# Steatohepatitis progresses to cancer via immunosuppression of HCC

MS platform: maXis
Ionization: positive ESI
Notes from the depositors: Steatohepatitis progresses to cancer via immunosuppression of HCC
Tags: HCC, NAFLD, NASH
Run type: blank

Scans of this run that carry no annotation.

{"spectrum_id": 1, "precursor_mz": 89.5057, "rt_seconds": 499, "mzs": [76.998, 77.998, 86.005, 87.003], "intensities": [272, 715, 970, 10000]}

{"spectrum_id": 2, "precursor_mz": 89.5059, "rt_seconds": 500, "mzs": [77.997, 86.005, 87.003], "intensities": [460, 758, 10000]}

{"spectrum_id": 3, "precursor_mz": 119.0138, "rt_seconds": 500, "mzs": [78.932, 98.953, 101.950, 108.014, 117.017], "intensities": [9087, 4770, 5000, 10000, 7952]}

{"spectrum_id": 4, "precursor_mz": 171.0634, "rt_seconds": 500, "mzs": [87.056, 96.087, 125.962, 130.007, 131.928, 131.975, 148.019, 148.977, 149.930, 171.060], "intensities": [1004, 1274, 1004, 2974, 1621, 1042, 2317, 2974, 2935, 10000]}

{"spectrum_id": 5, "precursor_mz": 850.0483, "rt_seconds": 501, "mzs": [210.921, 221.952, 245.935, 258.917, 543.970, 675.992, 739.846, 807.923, 807.998, 809.020], "intensities": [945, 876, 1014, 1037, 1083, 1014, 898, 1106, 10000, 1129]}

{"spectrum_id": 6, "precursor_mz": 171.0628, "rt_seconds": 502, "mzs": [109.956, 128.010, 130.007, 130.958, 131.929, 137.959, 148.980, 149.938, 150.006, 171.064], "intensities": [899, 1655, 1691, 1079, 3958, 1115, 1655, 4136, 2517, 10000]}

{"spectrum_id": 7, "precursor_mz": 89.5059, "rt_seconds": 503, "mzs": [77.002, 77.997, 82.996, 86.004, 87.003, 87.997], "intensities": [330, 1520, 223, 928, 10000, 287]}

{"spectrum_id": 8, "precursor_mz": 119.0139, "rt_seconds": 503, "mzs": [80.940, 89.962, 94.943, 99.011, 100.024, 104.937, 107.014, 112.962, 119.014], "intensities": [6486, 5133, 6213, 10000, 4863, 5133, 8105, 5406, 7566]}

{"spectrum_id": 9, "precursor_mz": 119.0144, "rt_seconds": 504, "mzs": [90.903, 90.935, 94.941, 98.949, 105.952, 107.012, 108.011, 113.959], "intensities": [7017, 5106, 10000, 4256, 6379, 7443, 2341, 6379]}

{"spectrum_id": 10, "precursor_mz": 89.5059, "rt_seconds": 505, "mzs": [77.996, 86.005, 87.003], "intensities": [511, 818, 10000]}

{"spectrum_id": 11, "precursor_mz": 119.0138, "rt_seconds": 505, "mzs": [90.897, 108.012, 112.979, 113.965, 119.013], "intensities": [4326, 3244, 10000, 5405, 5944]}

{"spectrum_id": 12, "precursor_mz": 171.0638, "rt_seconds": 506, "mzs": [109.955, 116.927, 131.931, 145.087, 148.017, 148.968, 149.939, 150.012, 167.963, 171.065], "intensities": [941, 823, 1147, 853, 794, 1588, 3030, 2206, 823, 10000]}

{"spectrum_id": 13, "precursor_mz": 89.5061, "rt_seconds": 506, "mzs": [77.997, 86.004, 87.003, 88.003], "intensities": [1047, 760, 10000, 260]}

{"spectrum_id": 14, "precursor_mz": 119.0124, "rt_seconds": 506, "mzs": [94.946, 105.012, 105.969, 107.014, 108.015, 108.914, 108.943, 113.964, 117.015, 119.010], "intensities": [2091, 3106, 1525, 1638, 10000, 3165, 1582, 2712, 3445, 1752]}

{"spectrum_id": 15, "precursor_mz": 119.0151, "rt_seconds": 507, "mzs": [85.108, 86.946, 90.938, 94.943, 96.009, 97.014, 107.011, 108.013, 109.030, 113.962], "intensities": [3293, 4811, 4811, 3165, 5949, 4556, 3673, 10000, 4684, 6204]}

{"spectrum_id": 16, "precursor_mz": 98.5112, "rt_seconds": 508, "mzs": [77.980, 77.998, 78.994, 86.005, 87.003, 90.946, 91.915, 95.010, 96.008, 97.009], "intensities": [270, 1460, 250, 521, 8999, 710, 216, 717, 10000, 622]}

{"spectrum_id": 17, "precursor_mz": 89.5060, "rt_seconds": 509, "mzs": [77.996, 86.004, 87.003, 88.005], "intensities": [969, 1105, 10000, 208]}

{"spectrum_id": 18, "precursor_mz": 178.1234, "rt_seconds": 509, "mzs": [92.055, 100.968, 115.974, 119.046, 123.074, 131.004, 133.035, 145.950, 164.988, 178.125], "intensities": [864, 997, 897, 2192, 631, 1329, 930, 731, 864, 10000]}

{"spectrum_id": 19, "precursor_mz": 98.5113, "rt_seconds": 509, "mzs": [77.998, 86.005, 87.003, 95.011, 96.008], "intensities": [974, 559, 10000, 609, 8198]}

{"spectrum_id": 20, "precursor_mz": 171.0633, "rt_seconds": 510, "mzs": [130.008, 131.010, 131.928, 132.011, 140.146, 149.945, 155.970, 158.958, 169.013, 171.064], "intensities": [1006, 922, 1173, 866, 866, 1509, 894, 894, 922, 10000]}

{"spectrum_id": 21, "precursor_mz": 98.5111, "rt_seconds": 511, "mzs": [77.997, 80.939, 86.003, 87.003, 88.950, 90.944, 95.007, 96.009, 96.127], "intensities": [935, 1278, 954, 10000, 420, 840, 611, 5308, 363]}

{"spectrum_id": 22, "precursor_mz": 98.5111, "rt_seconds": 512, "mzs": [77.997, 80.939, 86.007, 87.003, 88.949, 90.947, 95.011, 96.008, 97.010], "intensities": [1606, 424, 717, 10000, 222, 707, 1020, 6655, 444]}

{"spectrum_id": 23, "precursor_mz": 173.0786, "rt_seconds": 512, "mzs": [132.004, 133.927, 148.978, 149.941, 150.013, 150.971, 151.942, 152.017, 158.042, 173.079], "intensities": [1685, 907, 1923, 3044, 3196, 972, 799, 907, 907, 10000]}

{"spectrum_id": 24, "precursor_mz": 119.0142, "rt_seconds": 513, "mzs": [80.937, 98.949, 108.014, 108.961, 113.965], "intensities": [1714, 3999, 10000, 3713, 3857]}

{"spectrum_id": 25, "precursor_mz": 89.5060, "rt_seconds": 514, "mzs": [77.997, 86.005, 87.003], "intensities": [753, 1324, 10000]}

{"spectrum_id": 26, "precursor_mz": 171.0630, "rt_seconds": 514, "mzs": [125.959, 128.971, 131.927, 143.979, 148.018, 148.977, 149.938, 150.018, 167.940, 171.065], "intensities": [1097, 1138, 1951, 1544, 1788, 2073, 2603, 1179, 1057, 10000]}

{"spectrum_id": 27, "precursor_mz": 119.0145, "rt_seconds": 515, "mzs": [80.937, 98.948, 108.015, 108.940, 119.012], "intensities": [7353, 10000, 5000, 3382, 8087]}

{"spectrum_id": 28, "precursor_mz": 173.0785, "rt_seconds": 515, "mzs": [131.929, 132.001, 132.961, 143.997, 148.979, 149.940, 150.011, 155.976, 167.013, 173.079], "intensities": [4688, 1603, 1454, 1989, 3384, 10000, 1750, 1425, 1425, 9790]}

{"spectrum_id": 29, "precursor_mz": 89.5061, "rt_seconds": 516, "mzs": [77.997, 86.005, 87.003], "intensities": [936, 887, 10000]}

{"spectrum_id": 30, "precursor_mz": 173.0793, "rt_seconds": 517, "mzs": [131.929, 133.927, 148.981, 149.941, 150.012, 150.975, 155.973, 158.978, 167.973, 173.078], "intensities": [1832, 1733, 1355, 4502, 3706, 1036, 1195, 797, 757, 10000]}

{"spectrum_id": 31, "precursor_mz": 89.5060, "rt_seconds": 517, "mzs": [77.997, 86.007, 87.003], "intensities": [973, 252, 10000]}

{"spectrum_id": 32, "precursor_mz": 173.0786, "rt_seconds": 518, "mzs": [131.927, 132.961, 141.963, 148.978, 149.939, 150.012, 150.979, 155.104, 158.968, 173.080], "intensities": [3359, 1103, 977, 2380, 7520, 3083, 3635, 1153, 1228, 10000]}

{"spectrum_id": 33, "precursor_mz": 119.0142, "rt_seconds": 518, "mzs": [80.939, 96.011, 98.955, 108.014, 108.942, 113.964], "intensities": [10000, 3421, 3158, 7104, 3946, 5788]}

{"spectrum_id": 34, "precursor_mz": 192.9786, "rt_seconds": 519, "mzs": [107.960, 113.962, 135.046, 150.940, 151.948, 164.984, 168.947, 169.962, 171.960, 192.979], "intensities": [8071, 1536, 2150, 3027, 5835, 2588, 1536, 10000, 2896, 2720]}

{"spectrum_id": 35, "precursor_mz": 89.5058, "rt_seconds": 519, "mzs": [77.998, 86.005, 87.003], "intensities": [525, 503, 10000]}

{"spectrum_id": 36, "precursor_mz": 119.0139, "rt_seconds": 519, "mzs": [80.938, 88.954, 90.950, 98.948, 107.010, 108.013, 108.948, 113.960, 115.049, 116.015], "intensities": [5574, 6286, 4574, 10000, 4429, 10000, 3287, 5574, 3573, 4288]}

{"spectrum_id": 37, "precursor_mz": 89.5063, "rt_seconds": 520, "mzs": [77.997, 86.004, 87.003], "intensities": [716, 1019, 10000]}

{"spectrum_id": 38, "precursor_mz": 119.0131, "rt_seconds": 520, "mzs": [76.932, 87.004, 90.944, 98.949, 99.010, 103.954, 108.039, 113.965, 116.023, 117.017], "intensities": [2632, 2762, 1842, 4605, 4341, 3289, 10000, 2237, 8551, 3551]}

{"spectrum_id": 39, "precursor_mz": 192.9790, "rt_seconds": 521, "mzs": [107.958, 108.958, 109.956, 150.958, 151.950, 152.955, 164.984, 169.959, 170.962, 192.981], "intensities": [5234, 1735, 1324, 1167, 2744, 1893, 4700, 10000, 1545, 4700]}

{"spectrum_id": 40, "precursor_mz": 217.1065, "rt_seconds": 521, "mzs": [132.948, 133.927, 133.950, 151.937, 164.029, 173.985, 180.895, 192.961, 192.991, 217.104], "intensities": [865, 2147, 865, 1154, 1122, 1315, 1089, 1218, 1122, 10000]}

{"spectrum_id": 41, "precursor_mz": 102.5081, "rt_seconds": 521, "mzs": [77.017, 79.017, 81.992, 84.080, 88.022, 90.997, 97.028, 97.867, 100.007], "intensities": [748, 1132, 1212, 545, 10000, 1637, 3999, 263, 828]}

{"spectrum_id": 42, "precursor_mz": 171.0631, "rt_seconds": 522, "mzs": [102.012, 129.987, 130.008, 130.062, 131.941, 148.020, 148.978, 149.937, 153.976, 171.061], "intensities": [1136, 1039, 2175, 2566, 1396, 1915, 2013, 1396, 1039, 10000]}

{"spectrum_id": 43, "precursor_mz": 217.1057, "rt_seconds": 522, "mzs": [135.935, 150.018, 151.940, 173.984, 174.953, 192.977, 193.008, 197.990, 199.026, 217.104], "intensities": [1014, 986, 1353, 789, 1409, 901, 845, 873, 930, 10000]}

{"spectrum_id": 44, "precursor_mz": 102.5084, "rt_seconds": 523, "mzs": [79.017, 87.005, 88.022, 91.002, 97.028, 100.005, 101.001], "intensities": [2371, 355, 10000, 2194, 5645, 1484, 306]}

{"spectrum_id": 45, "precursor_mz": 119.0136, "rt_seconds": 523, "mzs": [80.939, 85.939, 98.947, 99.014, 105.131, 107.939, 108.015, 109.940, 110.013, 116.025], "intensities": [7822, 1232, 2174, 2318, 1232, 1739, 10000, 2391, 2391, 1885]}

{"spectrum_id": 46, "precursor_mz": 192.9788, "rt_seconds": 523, "mzs": [107.957, 150.936, 151.948, 164.983, 167.954, 169.963, 171.960, 183.926, 187.975, 192.978], "intensities": [5137, 1945, 8887, 4075, 2686, 10000, 2222, 1852, 1991, 4260]}

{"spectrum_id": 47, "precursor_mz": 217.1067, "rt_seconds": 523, "mzs": [131.971, 133.927, 134.962, 149.014, 152.083, 184.140, 194.004, 194.027, 195.112, 217.104], "intensities": [1061, 2900, 660, 755, 873, 660, 755, 896, 1250, 10000]}

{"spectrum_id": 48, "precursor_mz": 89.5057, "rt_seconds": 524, "mzs": [77.997, 86.005, 87.003], "intensities": [602, 842, 10000]}

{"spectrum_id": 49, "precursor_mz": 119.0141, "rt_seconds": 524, "mzs": [80.939, 80.992, 85.943, 107.943, 108.014, 108.940, 115.952, 116.961], "intensities": [4593, 7570, 10000, 6756, 5676, 10000, 5676, 7840]}

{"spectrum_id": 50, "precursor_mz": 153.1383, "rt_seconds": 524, "mzs": [83.085, 89.057, 90.060, 95.047, 107.959, 113.962, 121.957, 131.974, 146.993, 153.139], "intensities": [866, 784, 639, 681, 2062, 845, 804, 887, 660, 10000]}

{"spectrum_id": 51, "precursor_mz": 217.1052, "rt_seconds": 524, "mzs": [105.071, 133.841, 133.926, 150.980, 151.939, 153.927, 174.954, 175.955, 176.048, 217.103], "intensities": [696, 717, 844, 739, 1076, 591, 1371, 739, 696, 10000]}

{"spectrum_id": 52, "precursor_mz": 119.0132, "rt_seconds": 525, "mzs": [77.932, 90.906, 98.951, 108.014, 113.962, 114.021, 114.951, 119.011], "intensities": [2872, 3103, 6552, 10000, 1839, 2644, 2184, 8387]}

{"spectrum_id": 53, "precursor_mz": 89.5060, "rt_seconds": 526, "mzs": [77.997, 86.005, 87.003, 88.004], "intensities": [829, 856, 10000, 302]}

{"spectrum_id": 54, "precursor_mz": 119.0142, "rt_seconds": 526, "mzs": [96.009, 101.058, 104.933, 107.016, 107.941, 108.017, 112.977, 117.011], "intensities": [9354, 4841, 5810, 7743, 9681, 9681, 7420, 10000]}

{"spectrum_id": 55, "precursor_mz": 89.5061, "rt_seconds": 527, "mzs": [77.999, 86.005, 87.003], "intensities": [576, 1134, 10000]}

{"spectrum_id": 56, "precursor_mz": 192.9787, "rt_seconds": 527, "mzs": [107.958, 133.065, 148.993, 151.953, 164.984, 168.973, 169.960, 170.968, 171.959, 192.981], "intensities": [2542, 2040, 1740, 2507, 3545, 1740, 10000, 2174, 1873, 4314]}

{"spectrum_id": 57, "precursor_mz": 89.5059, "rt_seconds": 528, "mzs": [77.997, 86.006, 87.003], "intensities": [823, 1348, 10000]}

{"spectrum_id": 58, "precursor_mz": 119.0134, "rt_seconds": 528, "mzs": [80.921, 90.902, 94.944, 96.890, 97.015, 98.950, 101.095, 103.947, 113.962, 116.937], "intensities": [1635, 4425, 2020, 2500, 2020, 4711, 2596, 2020, 10000, 2596]}

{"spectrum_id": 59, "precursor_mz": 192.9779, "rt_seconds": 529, "mzs": [105.979, 107.944, 116.968, 150.933, 151.950, 164.985, 169.962, 170.957, 176.054, 192.979], "intensities": [1476, 1292, 1624, 2103, 8374, 4097, 10000, 2251, 1919, 5645]}

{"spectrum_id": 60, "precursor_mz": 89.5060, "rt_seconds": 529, "mzs": [77.997, 82.992, 86.006, 87.003], "intensities": [760, 237, 637, 10000]}
